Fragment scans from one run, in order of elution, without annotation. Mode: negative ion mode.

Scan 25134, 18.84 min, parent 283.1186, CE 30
strong (>30%): 201.025

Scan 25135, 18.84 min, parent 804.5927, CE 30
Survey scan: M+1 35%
strong (>30%): 804.594
medium (5-30%): 312.126 789.563 244.061 608.389 251.246

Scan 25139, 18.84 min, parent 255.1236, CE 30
strong (>30%): 173.045

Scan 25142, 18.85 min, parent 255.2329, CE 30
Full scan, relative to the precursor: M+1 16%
strong (>30%): 255.233
medium (5-30%): 255.198
weak (<5%): 255.259 255.161 255.303 255.123 255.287

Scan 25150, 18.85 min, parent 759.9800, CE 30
strong (>30%): 303.233 305.248
medium (5-30%): 279.232 152.996 277.217 304.237 699.661 439.227 306.252 280.236 275.203
weak (<5%): 278.222 441.241 311.295 427.202 181.202

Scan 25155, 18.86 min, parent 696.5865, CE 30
strong (>30%): 636.628 411.385 454.426 466.427 383.353
medium (5-30%): 365.380 426.396 392.390 410.401 253.217 438.394 241.217 637.634 270.245 678.641 337.350 393.380 281.249 436.418 660.627 604.604 382.370 408.385 269.249 88.041 412.389 664.623 467.428

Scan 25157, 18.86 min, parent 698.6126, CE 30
strong (>30%): 638.637 412.391
medium (5-30%): 413.390 281.250 467.429 454.429 411.395 455.429

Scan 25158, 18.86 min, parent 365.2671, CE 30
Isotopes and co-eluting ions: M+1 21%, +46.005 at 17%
strong (>30%): 283.264
medium (5-30%): 365.270 232.099

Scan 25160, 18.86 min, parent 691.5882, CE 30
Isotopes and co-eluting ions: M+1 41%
strong (>30%): 560.474 577.868 313.356

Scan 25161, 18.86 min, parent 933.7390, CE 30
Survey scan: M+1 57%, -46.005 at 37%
strong (>30%): 859.724
medium (5-30%): 168.044 860.730 592.717 925.354 155.154

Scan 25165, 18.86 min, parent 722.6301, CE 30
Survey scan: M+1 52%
strong (>30%): 632.601
medium (5-30%): 632.723 281.247 495.486 277.313 644.104

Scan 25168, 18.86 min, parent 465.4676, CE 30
strong (>30%): 465.468
medium (5-30%): 59.014 405.287
weak (<5%): 61.988 256.908 117.016

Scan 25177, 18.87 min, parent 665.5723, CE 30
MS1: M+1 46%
strong (>30%): 423.403 617.605 73.960 134.058 171.142

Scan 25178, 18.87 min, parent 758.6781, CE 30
strong (>30%): 303.233 305.248
medium (5-30%): 277.216 152.996 279.232 304.238 439.230 303.275 121.030 699.669 275.203 306.254 303.190
weak (<5%): 278.222 157.000 145.177 596.801 576.767 280.237 176.097

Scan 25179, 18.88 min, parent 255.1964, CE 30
strong (>30%): 255.233
medium (5-30%): 255.198
weak (<5%): 255.259 255.124

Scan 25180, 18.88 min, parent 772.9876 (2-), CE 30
strong (>30%): 303.233 305.248
medium (5-30%): 304.236 152.996 439.226 306.252 441.239
weak (<5%): 440.228

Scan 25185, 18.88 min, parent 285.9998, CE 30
strong (>30%): 59.014
medium (5-30%): 242.839 80.994 147.032

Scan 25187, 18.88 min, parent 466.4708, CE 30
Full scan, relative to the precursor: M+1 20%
strong (>30%): 466.471
medium (5-30%): 59.014 61.988 406.287 421.092
weak (<5%): 407.277 85.112

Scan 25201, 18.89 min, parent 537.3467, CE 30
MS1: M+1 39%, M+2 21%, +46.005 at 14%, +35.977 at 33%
strong (>30%): 59.014 477.325 495.345 375.607
medium (5-30%): 60.315 100.667

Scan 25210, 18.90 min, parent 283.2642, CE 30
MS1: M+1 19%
strong (>30%): 283.264
weak (<5%): 201.025

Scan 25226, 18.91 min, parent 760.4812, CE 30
strong (>30%): 303.233 304.237 305.248
medium (5-30%): 121.030 279.233 277.219 152.996 306.254 275.203 511.623 641.833 257.083

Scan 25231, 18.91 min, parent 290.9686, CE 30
strong (>30%): 61.988
medium (5-30%): 59.014 130.629 122.518 76.072 57.361 201.401 71.701

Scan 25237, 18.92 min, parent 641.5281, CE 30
strong (>30%): 94.997 173.025 576.582 168.214 154.092

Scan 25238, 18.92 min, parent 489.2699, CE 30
strong (>30%): 59.014 99.045 100.008 219.919

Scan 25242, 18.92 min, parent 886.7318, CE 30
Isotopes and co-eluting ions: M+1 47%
strong (>30%): 466.426 119.035 101.024 207.098 278.154 488.139 208.215 129.018

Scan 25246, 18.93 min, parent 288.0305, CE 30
strong (>30%): 59.014
medium (5-30%): 227.973 203.973
weak (<5%): 228.981 185.963

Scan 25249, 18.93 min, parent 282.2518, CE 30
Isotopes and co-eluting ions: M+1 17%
strong (>30%): 282.252
medium (5-30%): 59.014 130.840 91.900 258.011

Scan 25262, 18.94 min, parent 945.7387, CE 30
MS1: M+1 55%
strong (>30%): 131.805 101.025 131.513 233.538

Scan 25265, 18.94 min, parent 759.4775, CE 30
strong (>30%): 303.234 305.248 121.030 152.996
medium (5-30%): 279.235 277.219 304.236 698.663

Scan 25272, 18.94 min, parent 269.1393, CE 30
strong (>30%): 56.899

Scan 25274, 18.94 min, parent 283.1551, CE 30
strong (>30%): 201.027

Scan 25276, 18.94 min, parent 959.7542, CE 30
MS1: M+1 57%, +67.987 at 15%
strong (>30%): 586.077 334.984 511.460 289.657 260.348

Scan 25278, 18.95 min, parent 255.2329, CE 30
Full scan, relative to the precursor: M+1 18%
strong (>30%): 255.233
weak (<5%): 173.046

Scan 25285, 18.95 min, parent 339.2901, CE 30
strong (>30%): 339.288
medium (5-30%): 230.974

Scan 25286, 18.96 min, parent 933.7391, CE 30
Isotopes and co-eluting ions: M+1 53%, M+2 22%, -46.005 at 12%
strong (>30%): 859.724 168.043 283.263 172.645

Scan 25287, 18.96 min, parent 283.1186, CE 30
strong (>30%): 201.025

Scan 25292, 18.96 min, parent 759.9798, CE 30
strong (>30%): 303.233 305.247 152.996
medium (5-30%): 277.217 279.233 304.236 306.252 303.270 301.215 395.356 713.476 97.107 583.191 156.077

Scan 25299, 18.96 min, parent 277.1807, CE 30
strong (>30%): 277.183
medium (5-30%): 59.014 217.109 242.307 149.117

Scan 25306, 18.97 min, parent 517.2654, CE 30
strong (>30%): 59.014 207.674 189.321 75.497 230.181 119.678 106.070 93.446

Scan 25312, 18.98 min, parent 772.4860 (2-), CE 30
strong (>30%): 303.233 305.249
medium (5-30%): 152.996 304.236 439.225 306.252
weak (<5%): 441.241 440.228 259.243

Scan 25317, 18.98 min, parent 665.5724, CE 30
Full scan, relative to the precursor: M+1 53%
strong (>30%): 199.051 622.578 297.713 253.217

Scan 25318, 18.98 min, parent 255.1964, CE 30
strong (>30%): 255.233
medium (5-30%): 255.198
weak (<5%): 255.259 255.163

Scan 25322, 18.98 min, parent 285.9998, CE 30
strong (>30%): 59.014
medium (5-30%): 201.979 199.118 239.965

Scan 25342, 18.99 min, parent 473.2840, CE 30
strong (>30%): 473.282 59.014
medium (5-30%): 288.729 322.041

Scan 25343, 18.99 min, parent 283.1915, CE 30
strong (>30%): 283.264

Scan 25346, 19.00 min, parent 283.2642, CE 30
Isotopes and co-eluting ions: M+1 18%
strong (>30%): 283.264
weak (<5%): 201.026

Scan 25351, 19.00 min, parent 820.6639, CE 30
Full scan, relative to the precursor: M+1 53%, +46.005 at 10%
strong (>30%): 141.017
medium (5-30%): 133.319 113.254 226.119
weak (<5%): 446.305

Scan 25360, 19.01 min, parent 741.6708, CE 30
strong (>30%): 681.655
medium (5-30%): 680.648 451.437 682.658 439.435 438.433 281.248 679.641 152.997
weak (<5%): 450.433 253.219 645.635 396.393 395.400 367.378 410.353 251.275 136.822

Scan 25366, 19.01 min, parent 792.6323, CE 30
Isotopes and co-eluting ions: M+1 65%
strong (>30%): 112.985
medium (5-30%): 387.387 101.770 103.706 763.296 144.505 181.683 230.362

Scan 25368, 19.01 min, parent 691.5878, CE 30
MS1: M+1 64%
strong (>30%): 289.771 128.431 515.635 77.424 136.525 110.072

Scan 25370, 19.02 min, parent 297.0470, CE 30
strong (>30%): 92.923

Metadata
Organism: Caenorhabditis elegans
Mass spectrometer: Thermo Orbitrap ID-X Tribrid
Method: negative mode lipidomics, C18
Time: day 1 adult
Medium: NGM plates with OP50, 51 mM NaCl
Genotype: wild type
Material: whole worms (day 1 adults)
Sample: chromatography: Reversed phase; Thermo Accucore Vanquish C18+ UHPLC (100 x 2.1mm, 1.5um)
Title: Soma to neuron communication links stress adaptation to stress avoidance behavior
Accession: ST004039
